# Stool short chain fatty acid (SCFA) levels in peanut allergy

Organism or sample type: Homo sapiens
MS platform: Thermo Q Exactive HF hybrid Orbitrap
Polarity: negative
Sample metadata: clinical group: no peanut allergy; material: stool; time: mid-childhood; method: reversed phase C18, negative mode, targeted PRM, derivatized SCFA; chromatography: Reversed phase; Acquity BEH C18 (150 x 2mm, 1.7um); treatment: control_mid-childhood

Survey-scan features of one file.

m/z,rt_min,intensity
359.1404,7.41,1.4e4
334.1049,7.41,8.3e3
365.8893,7.41,4.8e3
248.8912,7.41,4.7e3
218.9700,7.41,4.1e3
332.1213,7.41,1.3e4
364.1322,7.41,1.0e4
191.9304,7.41,4.6e3
393.0355,7.42,6.7e3
313.1084,7.42,5.7e3
395.0329,7.42,4.4e3
233.0679,7.42,7.4e3
157.8714,7.42,6.8e3
347.0611,7.42,5.9e3
427.1013,7.42,4.7e3
181.9168,7.42,4.5e3
173.1176,7.42,4.2e3
248.9095,7.42,3.9e3
196.9464,7.43,1.4e4
222.9060,7.43,4.5e3
408.0098,7.43,4.4e3
390.9018,7.43,3.9e3
340.0223,7.44,9.9e3
264.9094,7.44,4.1e3
163.0392,7.44,4.0e3
293.1258,7.45,1.5e4
407.1188,7.45,1.0e4
199.0971,7.45,7.8e3
348.1204,7.45,4.8e3
332.9323,7.45,4.8e3
395.9616,7.45,4.3e3
433.8370,7.45,4.0e3
222.8990,7.45,6.0e3
174.9153,7.46,4.5e3
255.1239,7.46,4.0e3
235.9907,7.47,9.0e3
157.8715,7.47,6.8e3
166.0138,7.47,5.6e3
411.8550,7.47,5.1e3
249.0306,7.47,4.7e3
210.0516,7.48,2.5e4
166.9425,7.48,4.0e3
439.0908,7.48,6.7e3
191.9304,7.48,4.8e3
241.9136,7.48,4.3e3
325.0978,7.49,9.0e3
157.8707,7.49,5.2e3
154.9896,7.49,9.8e3
227.0348,7.49,7.7e3
321.1920,7.50,2.3e4
178.0251,7.50,1.1e4
167.8359,7.50,9.9e3
235.8613,7.50,9.6e3
158.8922,7.50,3.9e3
313.1082,7.50,1.1e4
248.8907,7.50,5.0e3
267.8871,7.50,4.6e3
427.1013,7.51,1.4e4
359.1140,7.51,6.9e3
194.9881,7.51,4.3e3
235.9921,7.51,6.9e3
174.9976,7.51,5.2e3
301.9345,7.51,4.7e3
181.0167,7.51,3.9e3
218.9341,7.51,3.9e3
219.9498,7.52,3.9e3
171.8312,7.53,4.0e3
324.9428,7.53,4.0e3
469.9133,7.54,5.7e3
161.8932,7.54,4.0e3
230.8998,7.54,5.6e3
215.8681,7.55,1.5e4
378.1674,7.55,1.4e4
400.0764,7.55,1.4e4
157.8715,7.55,6.5e3
254.9057,7.55,4.5e3
342.9477,7.55,3.9e3
369.8612,7.55,3.9e3
334.8808,7.55,5.1e3
389.1800,7.55,4.2e3
373.9055,7.55,4.1e3
221.9026,7.56,7.6e3
339.9087,7.56,7.4e3
344.0171,7.56,4.5e3
436.8774,7.56,7.1e3
273.1346,7.56,4.9e3
322.8933,7.56,4.1e3
259.1189,7.57,4.7e3
249.0295,7.57,4.6e3
445.1229,7.58,5.6e3
311.8337,7.58,4.1e3
327.8595,7.58,4.0e3
196.0246,7.58,7.0e3
420.8599,7.58,4.1e3
203.1476,7.58,1.6e4
208.0359,7.59,5.7e3
275.9063,7.59,7.4e3
157.8715,7.59,6.7e3
364.1882,7.60,9.2e3
396.1316,7.61,6.9e3
439.1011,7.61,4.3e3
376.1679,7.61,4.2e3
378.1674,7.61,1.6e4
314.8742,7.61,6.0e3
213.1129,7.61,4.0e3
429.8599,7.62,6.7e3
181.0152,7.62,5.8e3
235.9896,7.63,9.5e3
174.9960,7.63,7.0e3
377.8441,7.63,4.5e3
154.9319,7.63,5.2e3
350.8586,7.63,4.8e3
324.8823,7.63,4.3e3
208.9605,7.63,4.2e3
390.9017,7.63,4.1e3
276.9223,7.63,3.9e3
182.9880,7.64,1.4e4
242.8746,7.64,4.8e3
340.8863,7.64,4.4e3
266.0785,7.64,4.3e3
159.8860,7.64,4.1e3
395.9088,7.65,5.2e3
241.9136,7.67,4.5e3
351.9010,7.68,4.6e3
237.9075,7.68,4.0e3
157.8715,7.68,6.6e3
365.8893,7.69,6.7e3
189.1127,7.69,4.3e3
334.8808,7.69,4.2e3
424.0615,7.69,8.9e3
340.0788,7.69,7.0e3
181.0159,7.69,5.0e3
329.1432,7.69,4.0e3
408.0664,7.70,1.8e4
294.0735,7.70,1.7e4
295.8819,7.70,4.1e3
171.8311,7.70,3.9e3
261.8925,7.71,4.0e3
157.8716,7.71,7.2e3
304.9177,7.71,6.4e3
364.1883,7.71,6.2e3
169.8329,7.72,8.6e3
321.9427,7.72,6.4e3
187.0138,7.72,4.4e3
393.8498,7.72,4.1e3
249.0302,7.73,4.8e3
213.1129,7.73,4.5e3
168.0295,7.74,3.9e3
241.0388,7.75,6.6e3
191.9310,7.75,4.4e3
440.0927,7.75,1.1e4
315.1815,7.76,8.3e3
287.0447,7.76,1.0e4
223.0281,7.76,6.3e3
326.0996,7.76,6.3e3
379.1767,7.76,4.1e3
301.9346,7.76,3.9e3
334.0660,7.77,2.1e4
266.0785,7.77,9.1e3
361.1872,7.77,7.0e3
157.8714,7.77,7.0e3
218.9701,7.77,3.9e3
235.8613,7.77,9.1e3
376.1630,7.77,7.3e3
209.8334,7.77,4.4e3
193.0501,7.77,4.3e3
248.9094,7.77,4.0e3
209.9350,7.77,1.0e4
171.1019,7.77,7.9e3
228.9939,7.78,1.2e4
305.9179,7.78,5.9e3
390.9017,7.78,4.2e3
296.9816,7.79,8.7e3
243.9561,7.79,3.9e3
364.8781,7.79,4.9e3
309.8566,7.79,7.4e3
267.0464,7.79,4.9e3
242.8747,7.79,4.8e3
190.9468,7.79,4.3e3
215.0095,7.80,2.7e4
364.0315,7.80,1.2e4
185.9682,7.80,4.8e3
333.9135,7.80,4.1e3
393.0468,7.81,7.8e3
235.8633,7.81,6.8e3
289.0932,7.81,4.2e3
232.7638,7.81,1.4e4
312.1723,7.81,6.4e3
274.9605,7.81,4.0e3
160.9819,7.81,3.9e3
230.7662,7.82,1.3e4
337.0124,7.82,1.2e4
437.0106,7.82,9.9e3
235.9897,7.82,9.7e3
445.9582,7.82,8.4e3
329.8387,7.82,8.3e3
317.0304,7.82,6.1e3
404.9998,7.82,5.1e3
433.8369,7.82,4.6e3
224.9129,7.82,4.3e3
